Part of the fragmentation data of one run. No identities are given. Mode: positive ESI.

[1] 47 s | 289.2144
  130.0607,12
  132.0792,14
  132.1038,19
  143.1163,8
  155.0805,8
  159.0905,18
  170.0607,11
  192.0713,8
  209.1266,22
  255.1357,37
  256.1375,12
  272.1584,100
  273.1634,23
  275.1022,48

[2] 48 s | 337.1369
  94.0455,37
  110.0600,33
  117.0018,31
  128.0317,32
  137.0587,42
  166.0179,31
  215.0285,30
  229.1642,30
  249.1622,100
  272.1713,45
  289.6980,28
  291.0771,28
  293.1704,30
  299.1413,32

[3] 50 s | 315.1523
  105.0338,29
  106.0382,6
  111.8465,5
  132.0791,5
  140.0004,5
  149.0592,100
  150.0597,10
  150.9876,7
  183.1120,14
  219.1034,7
  244.0851,6
  278.2330,5
  281.0392,5
  313.1469,5

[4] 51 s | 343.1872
  105.0341,62
  106.0520,9
  163.0746,100
  164.0782,30
  165.0126,9
  200.0107,8
  210.1293,8
  227.1505,8
  272.1311,9
  273.1773,12
  332.1887,9
  340.1952,21
  340.6989,14
  341.2004,16

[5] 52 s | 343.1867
  105.0328,52
  123.0814,6
  142.0973,6
  163.0754,100
  164.0779,22
  213.1590,7
  233.1515,6
  249.1615,20
  255.1452,8
  262.9406,6
  272.1689,6
  273.1674,10
  340.1945,6
  340.6986,25

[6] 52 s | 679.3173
  107.0397,6
  147.0772,5
  283.9131,6
  286.1084,5
  325.1703,6
  337.1049,65
  338.1013,13
  362.1872,5
  365.1339,100
  366.1382,14
  505.5326,5
  565.2305,5
  658.7985,7
  679.3239,6

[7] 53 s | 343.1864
  105.0340,27
  106.0349,14
  135.0087,6
  163.0754,100
  164.0784,19
  196.0320,7
  197.0774,7
  211.0960,8
  247.2326,8
  249.1669,7
  250.0229,7
  277.1031,7
  327.2065,7
  340.6987,7

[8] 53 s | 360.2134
  105.0334,37
  108.9967,4
  150.9705,4
  163.0315,5
  163.0760,100
  164.0785,13
  205.0417,4
  209.0413,6
  248.1370,4
  250.0921,5
  258.1426,4
  262.9697,4
  326.1320,4
  343.1541,4

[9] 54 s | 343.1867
  96.0440,6
  105.0334,27
  109.0694,7
  110.0726,6
  118.0473,7
  126.0596,7
  136.0759,6
  162.8996,8
  163.0755,100
  164.0776,17
  169.1169,7
  177.1112,6
  340.6899,7
  341.1936,7

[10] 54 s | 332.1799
  79.8908,3
  97.0992,3
  105.0338,24
  120.0605,3
  149.0600,100
  150.0641,14
  187.0426,3
  203.0649,3
  243.1386,3
  266.1813,4
  275.8767,4
  279.0230,3
  295.0871,3
  316.1307,3

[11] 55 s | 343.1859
  105.0336,30
  106.0360,8
  139.0516,6
  149.0783,6
  155.0805,4
  163.0752,100
  164.0824,20
  205.9652,5
  211.0972,5
  215.0112,5
  246.1428,5
  259.1244,5
  297.0680,5
  340.6935,6

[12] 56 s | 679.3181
  163.0771,10
  243.1012,6
  256.9236,6
  337.1060,47
  338.1089,10
  347.0387,6
  365.1376,100
  366.1342,34
  405.0274,7
  476.0189,6
  504.0671,6
  517.1232,7
  521.0327,8
  561.9921,7

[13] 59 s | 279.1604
  79.0170,6
  91.0547,12
  92.0577,6
  114.0525,9
  116.0697,73
  119.0504,12
  136.0750,100
  137.0800,11
  147.0420,7
  149.0252,8
  174.0983,7
  216.0999,7
  219.0525,8
  234.1078,6

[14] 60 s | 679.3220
  105.0312,7
  110.0725,8
  221.0531,7
  279.1291,7
  333.1606,7
  337.1048,52
  338.1101,16
  357.0630,8
  365.1339,100
  365.1905,7
  366.1381,26
  437.1986,7
  570.2714,7
  597.9442,8

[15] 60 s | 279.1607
  91.0526,12
  107.0495,11
  114.0552,21
  115.9653,7
  116.0710,88
  117.0722,11
  119.0485,18
  136.0754,100
  137.0770,13
  149.0217,15
  150.0241,10
  201.0948,7
  219.0525,12
  262.1084,23

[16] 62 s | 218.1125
  115.0741,27
  118.0710,29
  120.0801,37
  129.0515,32
  129.0710,26
  131.0574,73
  145.0753,100
  158.0685,27
  159.0735,28
  168.0712,34
  172.0842,46
  174.1021,45
  183.0961,27
  191.0818,26

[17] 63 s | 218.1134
  105.0339,25
  116.9975,26
  132.0689,23
  145.0760,100
  153.0898,33
  158.0721,37
  159.0800,31
  160.0872,21
  172.0872,49
  173.0429,26
  173.0895,35
  174.1035,74
  185.0781,22
  191.0465,20

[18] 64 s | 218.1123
  105.0296,56
  118.0666,36
  121.1063,31
  133.0795,30
  139.0772,35
  142.0593,30
  145.0750,100
  146.0803,31
  155.0581,33
  158.0759,39
  172.0836,80
  173.0882,38
  175.1004,44
  179.0019,42

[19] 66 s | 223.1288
  103.0537,20
  120.0798,81
  121.0893,8
  131.0460,10
  149.0612,8
  166.0869,100
  167.0903,7
  172.0695,7
  177.1022,37
  178.1049,11
  181.0838,10
  202.0036,7
  202.0658,8
  206.0764,10

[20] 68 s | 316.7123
  105.0346,11
  106.0332,7
  149.0593,100
  150.0621,33
  185.0869,4
  209.0842,4
  211.1508,5
  243.1414,8
  260.1397,4
  268.1895,4
  275.8764,5
  308.2365,4
  314.1784,5
  315.2048,5

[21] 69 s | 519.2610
  118.0675,13
  130.0636,5
  132.0806,4
  143.0713,6
  144.0814,12
  146.0604,45
  147.0630,11
  159.0867,5
  170.0606,6
  188.0705,98
  189.0748,11
  205.0974,100
  206.1004,6
  337.1101,6

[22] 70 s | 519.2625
  118.0639,10
  119.0657,3
  132.0804,7
  142.0637,4
  144.0786,7
  145.0819,3
  146.0610,36
  147.0656,2
  159.0916,8
  170.0569,5
  188.0701,69
  189.0734,9
  205.0978,100
  206.1015,16

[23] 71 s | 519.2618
  118.0657,10
  119.0712,4
  132.0820,6
  144.0819,12
  146.0597,36
  147.0641,6
  159.0907,5
  160.0973,4
  170.0616,4
  188.0701,88
  189.0736,13
  205.0966,100
  206.1003,14
  207.1064,3

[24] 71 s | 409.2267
  115.0536,4
  118.0643,21
  130.0674,8
  132.0814,17
  143.0718,10
  144.0802,14
  146.0601,38
  147.0640,9
  159.0903,11
  170.0585,12
  188.0702,100
  189.0735,12
  205.0970,100
  206.0986,13

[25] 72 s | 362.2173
  105.0340,29
  120.0670,7
  123.0440,11
  144.0761,10
  163.0753,100
  168.0636,7
  186.1219,9
  188.0697,17
  203.0649,7
  242.0670,7
  256.1022,7
  319.1758,12
  328.1298,19
  345.1538,10

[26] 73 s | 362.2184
  105.0323,39
  106.0382,10
  132.0791,15
  163.0750,100
  164.0784,18
  165.0868,11
  188.0650,15
  202.1225,11
  205.0957,44
  211.0643,11
  221.0030,11
  256.0768,11
  328.1292,25
  345.1574,15

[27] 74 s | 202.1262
  91.0576,7
  115.0531,20
  116.0606,4
  117.0573,16
  118.0650,20
  130.0646,6
  132.0806,7
  142.0667,9
  143.0724,25
  144.0812,8
  146.0593,42
  159.0924,12
  170.0615,6
  188.0703,100

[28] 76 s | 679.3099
  139.0562,6
  149.0539,6
  171.0045,5
  219.0092,6
  247.0107,5
  271.0203,9
  337.1022,68
  338.1082,16
  365.1354,100
  366.0002,6
  366.1407,21
  367.1475,8
  432.1702,7
  452.0822,7

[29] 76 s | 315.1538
  96.9914,5
  105.0330,20
  149.0603,100
  150.0617,12
  181.0464,4
  187.0724,5
  188.0200,5
  196.9915,5
  206.1022,6
  234.0814,6
  237.1518,4
  243.1261,6
  244.1379,4
  313.1292,6

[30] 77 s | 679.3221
  138.1737,5
  147.0773,6
  191.0641,5
  209.0183,5
  227.0740,5
  243.0301,5
  315.8267,5
  336.8436,6
  337.1052,59
  339.1098,9
  365.0803,6
  365.1367,100
  366.1485,12
  367.1510,8

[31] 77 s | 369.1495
  157.0851,100
  173.0098,45
  211.0555,55
  213.1114,47
  231.0976,59
  241.0687,53
  242.0607,47
  258.1107,45
  268.1604,47
  275.0944,47
  279.9569,49
  307.8424,49
  366.1399,53
  367.1387,75

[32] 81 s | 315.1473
  105.0338,38
  125.0258,4
  135.0272,4
  135.0688,4
  149.0596,100
  150.0592,11
  151.0902,4
  151.9885,5
  183.1041,4
  183.1230,4
  269.0728,4
  295.2047,4
  297.0986,4
  297.1877,4

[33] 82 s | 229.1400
  105.0326,20
  109.0963,9
  116.0694,14
  117.8593,11
  118.0847,56
  127.1177,8
  137.0517,8
  138.0905,9
  149.0619,15
  155.1174,29
  163.9402,8
  183.1128,100
  184.1160,27
  211.1115,12

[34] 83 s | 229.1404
  99.0861,3
  105.0337,3
  114.9760,3
  116.0707,3
  118.0862,49
  119.0851,2
  138.0901,6
  149.0580,4
  155.1156,7
  161.9745,3
  183.1127,100
  184.1158,14
  186.9609,3
  211.1042,4

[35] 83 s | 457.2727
  118.0839,6
  118.9215,6
  160.9891,7
  163.0772,5
  183.1122,28
  207.8585,6
  211.1104,6
  215.0927,6
  217.0860,6
  229.1180,100
  230.1207,20
  259.0538,6
  339.7251,6
  455.1878,6

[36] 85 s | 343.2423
  105.0332,13
  157.0851,3
  163.0751,32
  164.0797,4
  183.0997,100
  184.1021,10
  185.1104,2

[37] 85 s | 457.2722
  114.0102,9
  129.1072,10
  135.0850,10
  183.1156,12
  187.0263,9
  213.1144,10
  229.1169,100
  230.1181,21
  232.0387,10
  295.0563,15
  310.0197,12
  313.0519,10
  315.0851,11
  455.1797,13

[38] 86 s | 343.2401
  105.0333,12
  163.0755,58
  164.0776,4
  181.0786,2
  182.9347,3
  183.0991,100
  184.1003,9
  218.1126,2
  278.0273,3
  283.0360,2

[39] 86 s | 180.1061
  107.0850,23
  118.0429,27
  131.9969,28
  132.0768,27
  137.0541,49
  141.0232,23
  141.9587,51
  143.1075,100
  147.0483,21
  159.9687,26
  162.0834,23
  163.1331,23
  171.0844,58
  172.0800,36

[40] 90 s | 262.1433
  115.0544,21
  130.0609,17
  132.0810,32
  132.1031,31
  142.0677,10
  144.0807,26
  150.0540,13
  159.0925,21
  170.0580,12
  198.1105,12
  235.0789,14
  244.1190,20
  245.0911,100
  246.0976,14

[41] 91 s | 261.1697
  110.0696,9
  130.0513,31
  131.0733,11
  132.0775,18
  132.1016,100
  133.1028,10
  143.1112,14
  159.0937,13
  170.0592,9
  198.1132,43
  243.1317,11
  244.1187,30
  245.0907,50
  246.0912,10

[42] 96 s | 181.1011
  95.0508,54
  97.9683,100
  105.0321,26
  114.9461,26
  117.9327,30
  130.0486,35
  139.9639,26
  140.0473,30
  141.9570,76
  142.0285,27
  147.0289,34
  159.0674,30
  159.9698,49
  173.0500,27

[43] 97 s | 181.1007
  97.9694,97
  112.9891,39
  113.9649,90
  123.0495,43
  125.0214,41
  139.9862,36
  147.0450,100
  150.0362,36
  152.0596,43
  155.9756,34
  159.9697,43
  161.0976,48
  173.0438,38
  179.1518,36

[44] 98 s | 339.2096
  105.0335,4
  154.9096,4
  181.0840,32
  181.1132,4
  183.1029,4
  188.0664,5
  199.1006,4
  224.2097,4
  247.0981,4
  272.0031,4
  294.0461,4
  321.1103,4
  337.1046,100
  337.1997,4

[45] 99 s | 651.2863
  149.0612,3
  262.0579,3
  263.1405,3
  321.2239,3
  337.1044,100
  338.1125,24
  339.1092,10
  407.1350,3
  443.0717,3
  444.4456,3
  467.0642,3
  543.1661,3
  557.0632,4
  648.5499,3

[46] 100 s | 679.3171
  105.0393,5
  110.0725,5
  145.0155,5
  337.1037,56
  338.1117,10
  365.1353,100
  366.1390,11
  378.1461,6
  421.1470,5
  458.5351,6
  512.5531,7
  513.7377,7
  611.0453,7
  677.3145,5

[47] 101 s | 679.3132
  134.1529,6
  170.0930,7
  241.0440,8
  288.1501,9
  337.1048,76
  338.1119,18
  365.1356,100
  366.1383,14
  367.1443,8
  420.8777,7
  487.0752,8
  516.0658,8
  584.1964,7
  672.2270,7

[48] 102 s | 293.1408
  105.0372,7
  119.0484,15
  123.0402,13
  136.0738,57
  165.0533,20
  182.0811,80
  183.0860,11
  184.0901,7
  202.0855,11
  247.1066,100
  248.1078,8
  249.0397,12
  263.0922,12
  291.1108,7

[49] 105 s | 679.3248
  98.0221,5
  245.0425,6
  299.0482,6
  307.1308,6
  337.1032,46
  338.1114,9
  339.1212,9
  347.7315,6
  362.2058,6
  365.1355,100
  366.1352,28
  367.1370,10
  546.1263,5
  549.1135,6

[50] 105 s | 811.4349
  110.0708,100
  115.0911,36
  183.1130,79
  211.1099,46
  221.1091,44
  222.0847,36
  258.1041,35
  262.1276,33
  363.1601,65
  369.1524,36
  464.2335,46
  508.2491,47
  587.8396,39
  694.9174,40

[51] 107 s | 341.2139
  104.9741,10
  105.0331,33
  106.0361,9
  110.0695,12
  110.1038,13
  135.0664,9
  156.0773,57
  158.1234,14
  163.0746,100
  164.0765,17
  164.0995,9
  294.0460,9
  323.1213,11
  339.1070,12

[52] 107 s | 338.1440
  110.0705,34
  149.0004,49
  156.0759,100
  202.0940,36
  209.0670,36
  231.8780,34
  239.0569,39
  250.0605,33
  262.0546,34
  268.0366,33
  291.0804,51
  295.1895,28

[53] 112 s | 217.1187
  103.0518,11
  121.0363,5
  127.0527,5
  128.0486,9
  143.0280,5
  143.0738,11
  144.0815,100
  145.0515,5
  145.0826,12
  157.0901,6
  160.9892,7
  163.0722,5
  169.0186,5
  181.0892,6

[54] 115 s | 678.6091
  225.0998,7
  272.1342,5
  307.1205,5
  319.1140,5
  337.1051,51
  338.1085,10
  364.1915,5
  365.1343,100
  366.1408,20
  367.1360,6
  372.7523,4
  500.2218,4
  543.2169,5
  566.5877,4

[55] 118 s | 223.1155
  95.0624,81
  107.0915,78
  119.9210,67
  123.0395,67
  130.0736,69
  134.0999,69
  141.9583,100
  151.1488,67
  153.1280,69
  169.0470,67
  169.1090,67
  184.0119,67
  201.0890,81
  207.0970,100

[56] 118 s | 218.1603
  99.0445,10
  105.0346,12
  144.0832,10
  155.1063,14
  156.0476,8
  159.0875,8
  165.0918,19
  166.1204,10
  183.0691,9
  183.1012,100
  184.1035,12
  185.1031,8
  201.1048,10
  210.8735,9

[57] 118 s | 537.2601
  136.0756,7
  163.0746,6
  225.1074,16
  306.1005,8
  329.1947,6
  332.1197,7
  337.1049,100
  338.1064,27
  354.0634,7
  366.1459,8
  440.8730,7
  463.0935,8
  473.9995,9
  501.1696,7

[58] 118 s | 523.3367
  129.1037,100
  137.0377,50
  217.1124,48
  225.0798,46
  226.1545,64
  253.0912,56
  280.1322,50
  301.1357,48
  330.1550,50
  406.1286,54
  409.2319,48
  463.1877,46
  521.3050,50
  521.7909,54

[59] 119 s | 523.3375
  116.0744,61
  129.1013,71
  163.0390,68
  221.0904,61
  226.1539,98
  291.0786,95
  303.0864,93
  338.0989,100
  348.3065,63
  365.1248,63
  474.2721,66
  498.2448,63
  518.4758,68
  520.1977,66

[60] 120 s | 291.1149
  115.0553,5
  119.0489,7
  123.0441,55
  124.0476,7
  139.0389,100
  140.0427,9
  147.0438,17
  151.0370,8
  163.0385,5
  165.0553,32
  207.0644,16
  231.0682,4
  249.0745,7
  273.0732,5

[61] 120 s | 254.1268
  107.0473,11
  118.0676,6
  136.0755,67
  137.0783,7
  163.0796,8
  164.9614,7
  165.0581,10
  167.1444,7
  174.1036,13
  182.0781,20
  208.0966,100
  209.0986,26
  232.0414,7
  252.1304,7

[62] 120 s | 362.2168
  93.9798,12
  105.0326,40
  148.0505,13
  163.0737,100
  164.0820,12
  165.0829,15
  189.0874,13
  205.1354,13
  234.2577,15
  243.1104,14
  345.1544,48
  346.1603,18
  347.0385,15
  360.2322,17

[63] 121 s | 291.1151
  119.0480,4
  123.0444,54
  124.0480,4
  139.0391,100
  140.0414,9
  143.0492,3
  147.0440,18
  151.0367,5
  161.0585,4
  163.0383,4
  165.0548,25
  169.0498,4
  207.0639,15
  249.0736,4

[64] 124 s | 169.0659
  108.9323,6
  109.0275,22
  110.0337,8
  111.0072,15
  125.0592,19
  126.0312,21
  126.0630,11
  139.0843,7
  141.0546,100
  142.0576,12
  149.9631,8
  151.0404,9
  154.0240,9
  167.0683,10

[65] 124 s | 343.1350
  93.0454,10
  105.0327,66
  125.0594,9
  140.0097,9
  141.0633,10
  163.0754,100
  164.0806,22
  166.9851,9
  181.0504,24
  186.0892,9
  189.0929,10
  193.0533,12
  197.1309,14
  325.1002,13

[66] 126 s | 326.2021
  110.0734,12
  111.0781,8
  130.0667,8
  138.1105,9
  171.0990,14
  188.0663,7
  199.0752,7
  251.0951,11
  265.1602,18
  280.1651,100
  281.1652,18
  282.1826,12
  285.2819,8
  308.1610,10

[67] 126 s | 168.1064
  103.0427,5
  111.0065,8
  112.0452,13
  117.0910,28
  118.0978,5
  126.0338,8
  131.1066,18
  132.0639,5
  132.1120,8
  139.0712,9
  147.0308,7
  149.1165,100
  150.1199,11
  151.0767,7

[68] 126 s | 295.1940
  107.0488,8
  115.0506,9
  117.0920,40
  120.0844,8
  127.0459,12
  131.1073,38
  136.0748,61
  149.1181,100
  150.1230,11
  151.1024,11
  214.0935,10
  229.0466,9
  229.0858,11
  249.1593,17

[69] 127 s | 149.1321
  99.0841,14
  105.0323,100
  107.0829,18
  110.0120,13
  112.0463,16
  117.0894,36
  118.0947,13
  129.0235,16
  132.0060,34

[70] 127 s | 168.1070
  81.0608,5
  94.0339,4
  112.0454,13
  117.0907,19
  120.0800,5
  121.0524,6
  123.0487,4
  126.0290,7
  131.1080,26
  132.0618,5
  141.0573,4
  149.1171,100
  150.1193,13
  153.0898,6

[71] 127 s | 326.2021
  97.0658,20
  139.0508,38
  167.0879,21
  168.0912,79
  171.0980,30
  189.1066,23
  197.0728,20
  210.1033,22
  247.2387,21
  251.0951,40
  254.0410,24
  265.1516,28
  280.1638,100
  285.2855,37

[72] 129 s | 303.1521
  94.0409,9
  122.0363,17
  137.0597,100
  138.0635,13
  151.0779,2
  152.0614,5
  153.0688,3
  169.0641,3
  181.0681,2
  213.0927,3
  242.0872,3
  254.0928,3
  273.1107,4
  285.1126,2

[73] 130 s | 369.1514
  141.9646,44
  171.1022,91
  185.0830,48
  186.0838,46
  207.0566,44
  212.0040,43
  216.0502,43
  220.1376,48
  225.0977,50
  228.1298,44
  275.0745,52
  299.0760,44
  367.1374,100
  367.2000,74

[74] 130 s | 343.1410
  105.0331,73
  110.0767,10
  120.0681,18
  129.0258,11
  139.0377,20
  143.1159,13
  153.0540,15
  163.0753,100
  164.0799,15
  181.0494,20
  185.0813,43
  213.0591,10
  268.0594,11
  325.0965,11

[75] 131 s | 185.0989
  95.0126,7
  110.0351,6
  111.0421,3
  125.0605,35
  126.0636,4
  127.0641,3
  139.0371,10
  141.0917,3
  142.0600,4
  153.0547,100
  154.0612,61
  155.0704,8
  170.0576,14
  171.0646,3

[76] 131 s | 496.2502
  97.9768,6
  125.0574,16
  139.0401,7
  153.0547,27
  154.0614,20
  185.0808,100
  186.0839,10
  251.0960,9
  263.0929,6
  281.1004,9
  282.1059,6
  317.1236,9
  337.1008,8
  347.1318,14

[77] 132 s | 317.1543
  105.0325,26
  123.0108,8
  141.1058,8
  149.0580,100
  150.0627,16
  164.0714,8
  170.0564,19
  171.0991,66
  197.0787,30
  201.1266,10
  221.0775,12
  263.0871,14
  281.1011,14
  317.1553,10

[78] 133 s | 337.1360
  91.9363,68
  94.0454,55
  118.0665,58
  121.0384,55
  167.0672,61
  188.0762,61
  189.0746,100
  201.0494,55
  218.0654,61
  253.0120,61
  272.1078,66
  292.2041,61
  295.0593,58
  297.1189,58

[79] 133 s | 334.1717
  118.0646,38
  122.0349,12
  123.0455,13
  132.0785,13
  137.0594,100
  142.0639,13
  146.0601,14
  149.0597,36
  159.0911,14
  167.0706,96
  168.0715,16
  188.0712,81
  205.0977,48
  303.1228,23

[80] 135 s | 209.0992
  105.0316,45
  120.0778,28
  131.0824,29
  149.0585,53
  161.1026,26
  166.0614,66
  168.0093,26
  169.0495,29
  169.1219,27
  174.9873,30
  175.1135,27
  178.0616,39
  181.0898,27
  194.0571,100

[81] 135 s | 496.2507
  125.0600,16
  139.0376,10
  153.0552,21
  154.0625,14
  170.0583,11
  185.0809,100
  186.0832,11
  197.0815,12
  209.0807,28
  227.0905,27
  281.1003,31
  299.1131,17
  317.1241,16
  347.1332,16

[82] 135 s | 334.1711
  105.0329,47
  118.0656,21
  137.0555,23
  149.0591,100
  150.0606,36
  151.0657,16
  167.0728,16
  188.0698,42
  203.0364,15
  205.0950,30
  271.1249,16
  315.0942,19
  323.0224,16
  334.1683,19

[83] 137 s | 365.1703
  119.0516,72
  135.1172,81
  136.0734,72
  143.1253,100
  185.1318,78
  195.1503,88
  209.1216,78
  243.1022,94
  274.1617,75
  293.1839,75
  298.0863,84
  337.6538,72
  339.2121,88
  356.0002,84

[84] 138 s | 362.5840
  105.0327,28
  129.0998,10
  157.0949,10
  163.0748,100
  164.0783,22
  186.0647,10
  213.1548,22
  250.0824,10
  260.1621,10
  305.1624,20
  340.0988,12
  351.1845,10
  354.8194,10
  360.2106,12

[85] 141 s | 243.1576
  95.0437,6
  99.0447,5
  129.0652,7
  132.1015,67
  135.0757,5
  141.0641,6
  151.1100,6
  153.0910,15
  169.1217,8
  197.1280,100
  198.1315,14
  207.1361,5
  211.1341,23
  241.1398,34

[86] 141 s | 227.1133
  97.0286,15
  99.0433,22
  123.0461,18
  133.1035,17
  140.0466,50
  149.0569,16
  151.1114,22
  153.0906,25
  155.0696,100
  169.1225,19
  181.0501,62
  182.0549,27
  209.0799,56
  209.1537,17

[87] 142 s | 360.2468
  105.0328,23
  139.0444,8
  163.0752,100
  164.0786,11
  189.0930,7
  229.1129,7
  287.0980,9
  295.2303,8
  298.1997,7
  303.1432,8
  343.1546,13
  344.1590,10
  352.6768,7
  353.7343,8

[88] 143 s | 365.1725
  138.9929,47
  172.0982,51
  173.1365,84
  202.1195,100
  211.0974,51
  233.0816,78
  236.1131,45
  237.1180,51
  245.1143,45
  247.1356,57
  251.0929,47
  277.0369,51
  298.0624,47
  314.1644,49

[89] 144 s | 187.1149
  95.0863,11
  109.0643,10
  115.0577,9
  121.1040,8
  123.0809,100
  124.0877,9
  125.0924,8
  126.0639,12
  141.0924,12
  151.0748,37
  152.0815,14
  157.0562,11
  169.0870,29
  185.0827,9

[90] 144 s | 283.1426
  152.0777,15
  157.0974,15
  193.1224,16
  194.1643,18
  211.0942,23
  241.0093,25
  243.2334,20
  249.1114,19
  249.1464,16
  265.1365,17
  267.1209,20
  268.0722,18
  281.0951,16
  281.1355,100

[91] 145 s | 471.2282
  125.0724,40
  157.1372,42
  175.0477,42
  209.0828,60
  214.1603,45
  243.0881,100
  259.0504,47
  283.1491,44
  326.0921,47
  367.2256,45
  425.8604,50
  446.1235,42
  468.4657,42
  469.1668,45

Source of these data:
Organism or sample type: Homo sapiens
Acquired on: maXis
Preparation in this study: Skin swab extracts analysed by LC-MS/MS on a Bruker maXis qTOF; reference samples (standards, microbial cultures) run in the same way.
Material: skin swab
Dataset: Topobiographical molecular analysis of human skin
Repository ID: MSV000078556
